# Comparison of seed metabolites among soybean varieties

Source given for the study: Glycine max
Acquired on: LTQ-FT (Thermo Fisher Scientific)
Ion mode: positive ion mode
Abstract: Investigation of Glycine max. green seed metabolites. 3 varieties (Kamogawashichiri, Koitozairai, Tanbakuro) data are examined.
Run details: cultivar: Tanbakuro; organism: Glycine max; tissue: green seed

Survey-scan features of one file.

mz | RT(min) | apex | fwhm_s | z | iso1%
756.578 | 35.31 | 1.2e3 | 29 | - | -
625.249 | 35.31 | 9.6e2 | 21 | - | -
1119.872 | 35.31 | 9.5e2 | 19 | - | -
446.751 | 35.35 | 2.0e3 | 16 | - | -
715.486 | 35.35 | 1.7e3 | 86 | - | -
910.548 | 35.35 | 1.5e3 | 12 | - | -
709.499 | 35.35 | 1.3e3 | 26 | - | -
446.746 | 35.39 | 4.2e3 | 14 | 2 | 47
446.760 | 35.39 | 3.0e3 | 14 | 2 | 40
1340.735 | 35.39 | 2.9e3 | 9 | - | -
369.245 | 35.39 | 1.9e3 | 23 | - | -
446.706 | 35.39 | 1.9e3 | 9 | - | -
446.713 | 35.39 | 1.9e3 | 9 | - | -
1118.600 | 35.39 | 1.7e3 | 38 | - | -
1119.642 | 35.39 | 1.7e3 | 107 | - | -
1119.554 | 35.39 | 1.4e3 | 69 | - | -
695.449 | 35.39 | 1.3e3 | 33 | - | -
714.469 | 35.39 | 1.1e3 | 19 | - | -
893.570 | 35.43 | 4.3e3 | 16 | 1 | 66
378.029 | 35.43 | 2.8e3 | 99 | 1 | 28
376.019 | 35.43 | 2.1e3 | 16 | - | -
1494.883 | 35.43 | 2.0e3 | 28 | - | -
893.349 | 35.43 | 1.9e3 | 14 | - | -
893.329 | 35.43 | 1.9e3 | 12 | 1 | 48
1118.865 | 35.43 | 1.3e3 | 62 | - | -
893.251 | 35.43 | 1.2e3 | 19 | - | -
810.327 | 35.43 | 1.1e3 | 115 | - | -
893.274 | 35.43 | 1.1e3 | 14 | 3 | 146
742.475 | 35.43 | 1.1e3 | 28 | - | -
607.266 | 35.43 | 1.1e3 | 14 | - | -
740.477 | 35.43 | 8.7e2 | 35 | - | -
761.450 | 35.47 | 1.9e3 | 14 | - | -
780.530 | 35.47 | 8.5e2 | 21 | - | -
1119.816 | 35.51 | 1.5e3 | 134 | - | -
781.517 | 35.51 | 9.7e2 | 21 | - | -
758.496 | 35.55 | 1.2e3 | 12 | - | -
695.399 | 35.55 | 9.0e2 | 35 | - | -
1009.501 | 35.59 | 3.3e3 | 12 | 1 | 64
728.524 | 35.59 | 1.4e3 | 26 | - | -
1102.538 | 35.59 | 1.3e3 | 59 | - | -
695.416 | 35.59 | 1.1e3 | 42 | - | -
1118.551 | 35.66 | 1.5e3 | 114 | - | -
376.009 | 35.66 | 1.1e3 | 52 | - | -
378.050 | 35.66 | 1.0e3 | 26 | - | -
559.844 | 35.66 | 8.5e2 | 21 | - | -
715.575 | 35.70 | 2.2e3 | 103 | - | -
376.018 | 35.70 | 1.9e3 | 21 | - | -
609.269 | 35.70 | 1.7e3 | 11 | - | -
476.294 | 35.70 | 8.9e2 | 9 | - | -
117.589 | 35.70 | 8.1e2 | 30 | - | -
712.491 | 35.74 | 3.5e3 | 92 | - | -
540.613 | 35.74 | 3.1e3 | 26 | - | -
369.245 | 35.74 | 2.5e3 | 16 | - | -
695.483 | 35.74 | 1.7e3 | 100 | - | -
717.527 | 35.74 | 1.7e3 | 40 | - | -
819.530 | 35.74 | 1.4e3 | 35 | - | -
476.263 | 35.74 | 1.2e3 | 11 | - | -
1102.834 | 35.74 | 8.1e2 | 23 | - | -
1133.795 | 35.74 | 8.0e2 | 19 | - | -
1119.830 | 35.78 | 1.6e3 | 44 | - | -
798.566 | 35.78 | 1.1e3 | 18 | - | -
188.017 | 35.78 | 9.4e2 | 23 | - | -
266.233 | 35.82 | 2.1e3 | 14 | - | -
810.349 | 35.82 | 1.2e3 | 35 | - | -
756.537 | 35.82 | 1.1e3 | 18 | - | -
710.449 | 35.82 | 7.8e2 | 23 | - | -
541.282 | 35.86 | 2.2e3 | 23 | - | -
715.591 | 35.86 | 2.0e3 | 53 | - | -
715.541 | 35.86 | 1.6e3 | 43 | - | -
695.499 | 35.86 | 1.4e3 | 199 | - | -
740.460 | 35.86 | 1.0e3 | 16 | - | -
1103.619 | 35.86 | 9.2e2 | 28 | - | -
859.535 | 35.90 | 2.2e3 | 42 | - | -
376.018 | 35.90 | 1.9e3 | 28 | - | -
1139.744 | 35.90 | 1.7e3 | 19 | - | -
696.434 | 35.90 | 1.5e3 | 54 | - | -
810.962 | 35.90 | 1.4e3 | 49 | - | -
1102.876 | 35.90 | 9.9e2 | 23 | - | -
610.304 | 35.90 | 9.1e2 | 16 | - | -
661.380 | 35.94 | 2.2e3 | 9 | - | -
405.197 | 35.94 | 1.3e3 | 53 | - | -
369.254 | 35.94 | 1.2e3 | 30 | - | -
756.509 | 35.94 | 8.2e2 | 23 | - | -
391.284 | 35.97 | 1.7e3 | 126 | - | -
1120.693 | 35.97 | 1.7e3 | 23 | - | -
1104.706 | 35.97 | 1.6e3 | 88 | - | -
781.572 | 35.97 | 1.3e3 | 44 | - | -
811.445 | 35.97 | 8.5e2 | 25 | - | -
810.894 | 36.01 | 1.1e3 | 34 | - | -
1059.573 | 36.05 | 3.2e3 | 9 | - | -
738.352 | 36.05 | 9.6e2 | 41 | - | -
810.942 | 36.09 | 1.8e3 | 138 | - | -
780.585 | 36.09 | 1.1e3 | 51 | - | -
714.468 | 36.13 | 1.2e3 | 23 | - | -
376.053 | 36.13 | 9.0e2 | 39 | - | -
713.495 | 36.16 | 1.7e3 | 23 | - | -
1140.618 | 36.16 | 1.1e3 | 64 | - | -
117.589 | 36.16 | 9.1e2 | 29 | - | -
1124.714 | 36.20 | 1.2e3 | 14 | - | -
304.648 | 36.20 | 9.5e2 | 14 | - | -
811.393 | 36.20 | 8.4e2 | 20 | - | -
609.295 | 36.24 | 3.4e3 | 143 | - | -
378.038 | 36.24 | 2.6e3 | 14 | - | -
609.307 | 36.24 | 2.3e3 | 242 | 1 | 32
378.030 | 36.24 | 2.0e3 | 20 | - | -
1494.882 | 36.24 | 1.9e3 | 45 | - | -
266.232 | 36.24 | 1.5e3 | 18 | - | -
236.184 | 36.28 | 2.7e3 | 51 | - | -
609.229 | 36.28 | 1.4e3 | 102 | - | -
710.521 | 36.28 | 9.9e2 | 39 | - | -
756.537 | 36.28 | 9.6e2 | 14 | - | -
1119.866 | 36.28 | 8.6e2 | 25 | - | -
609.269 | 36.31 | 1.8e3 | 14 | - | -
626.279 | 36.31 | 1.7e3 | 77 | - | -
719.487 | 36.31 | 1.4e3 | 46 | - | -
810.460 | 36.31 | 1.3e3 | 69 | - | -
607.265 | 36.31 | 1.3e3 | 36 | - | -
714.439 | 36.31 | 9.9e2 | 34 | - | -
1119.813 | 36.35 | 1.3e3 | 13 | - | -
235.184 | 36.39 | 3.2e3 | 9 | - | -
738.567 | 36.39 | 3.1e3 | 50 | - | -
235.177 | 36.39 | 2.3e3 | 93 | - | -
625.292 | 36.39 | 1.3e3 | 34 | - | -
810.851 | 36.39 | 1.2e3 | 69 | - | -
744.519 | 36.43 | 2.0e3 | 86 | - | -
728.523 | 36.43 | 1.7e3 | 31 | - | -
685.450 | 36.43 | 1.3e3 | 20 | - | -
188.017 | 36.43 | 9.3e2 | 46 | - | -
741.470 | 36.47 | 2.5e3 | 52 | - | -
781.571 | 36.47 | 2.2e3 | 33 | - | -
1139.741 | 36.47 | 1.4e3 | 23 | - | -
380.022 | 36.47 | 1.2e3 | 148 | - | -
811.445 | 36.47 | 1.2e3 | 18 | - | -
1118.598 | 36.47 | 1.2e3 | 80 | - | -
1132.704 | 36.47 | 1.2e3 | 18 | - | -
781.476 | 36.47 | 9.0e2 | 23 | - | -
1120.756 | 36.50 | 2.3e3 | 34 | - | -
756.595 | 36.50 | 9.4e2 | 24 | - | -
798.565 | 36.54 | 2.0e3 | 34 | - | -
1125.685 | 36.54 | 2.0e3 | 50 | - | -
747.517 | 36.54 | 1.8e3 | 18 | - | -
810.393 | 36.54 | 1.6e3 | 110 | - | -
1119.832 | 36.54 | 1.4e3 | 41 | - | -
710.470 | 36.54 | 1.0e3 | 33 | - | -
609.243 | 36.54 | 1.0e3 | 22 | - | -
379.032 | 36.54 | 8.4e2 | 15 | - | -
715.510 | 36.58 | 3.7e3 | 163 | - | -
719.487 | 36.58 | 1.8e3 | 11 | - | -
1102.796 | 36.58 | 1.0e3 | 20 | - | -
1102.534 | 36.58 | 8.3e2 | 48 | - | -
369.245 | 36.61 | 3.8e3 | 56 | - | -
304.640 | 36.61 | 1.5e3 | 98 | - | -
1133.708 | 36.61 | 1.4e3 | 26 | - | -
1139.705 | 36.61 | 1.4e3 | 26 | - | -
1118.857 | 36.61 | 1.4e3 | 17 | - | -
738.368 | 36.61 | 1.0e3 | 26 | - | -
369.255 | 36.65 | 2.1e3 | 43 | - | -
609.269 | 36.65 | 1.7e3 | 35 | - | -
819.504 | 36.65 | 1.0e3 | 35 | - | -
609.255 | 36.69 | 3.4e3 | 211 | - | -
378.039 | 36.69 | 3.3e3 | 13 | - | -
796.549 | 36.69 | 1.4e3 | 24 | - | -
1147.762 | 36.69 | 1.2e3 | 15 | - | -
696.418 | 36.69 | 1.0e3 | 17 | - | -
714.457 | 36.69 | 8.2e2 | 28 | - | -
1121.730 | 36.72 | 1.8e3 | 78 | - | -
559.353 | 36.72 | 1.7e3 | 86 | - | -
377.044 | 36.72 | 1.7e3 | 40 | - | -
551.853 | 36.72 | 1.5e3 | 78 | - | -
1140.705 | 36.72 | 1.2e3 | 50 | - | -
811.376 | 36.72 | 1.0e3 | 31 | - | -
696.436 | 36.72 | 9.4e2 | 21 | - | -
376.048 | 36.76 | 1.3e3 | 126 | - | -
781.585 | 36.76 | 1.2e3 | 17 | - | -
369.236 | 36.76 | 1.1e3 | 26 | - | -
739.420 | 36.76 | 1.1e3 | 30 | - | -
756.522 | 36.76 | 7.8e2 | 20 | - | -
369.746 | 36.79 | 1.9e3 | 28 | - | -
782.574 | 36.79 | 1.6e3 | 21 | - | -
1102.645 | 36.79 | 1.2e3 | 13 | - | -
1123.645 | 36.79 | 1.2e3 | 19 | - | -
1102.580 | 36.79 | 1.0e3 | 53 | - | -
369.264 | 36.83 | 1.6e3 | 84 | - | -
709.446 | 36.83 | 1.6e3 | 101 | - | -
738.384 | 36.83 | 1.4e3 | 66 | - | -
737.494 | 36.83 | 9.9e2 | 19 | - | -
598.491 | 36.86 | 1.7e3 | 46 | - | -
369.269 | 36.86 | 9.2e2 | 15 | - | -
369.730 | 36.86 | 8.9e2 | 78 | - | -
874.596 | 36.86 | 8.8e2 | 8 | - | -
540.947 | 36.90 | 3.6e3 | 57 | - | -
741.482 | 36.90 | 1.3e3 | 32 | - | -
369.260 | 36.90 | 1.0e3 | 52 | - | -
380.026 | 36.90 | 1.0e3 | 50 | - | -
1140.618 | 36.93 | 1.4e3 | 55 | - | -
1133.835 | 36.93 | 1.1e3 | 15 | - | -
781.497 | 36.93 | 9.7e2 | 32 | - | -
819.529 | 36.97 | 1.5e3 | 54 | - | -
874.518 | 36.97 | 1.2e3 | 46 | - | -
685.448 | 36.97 | 9.2e2 | 38 | - | -
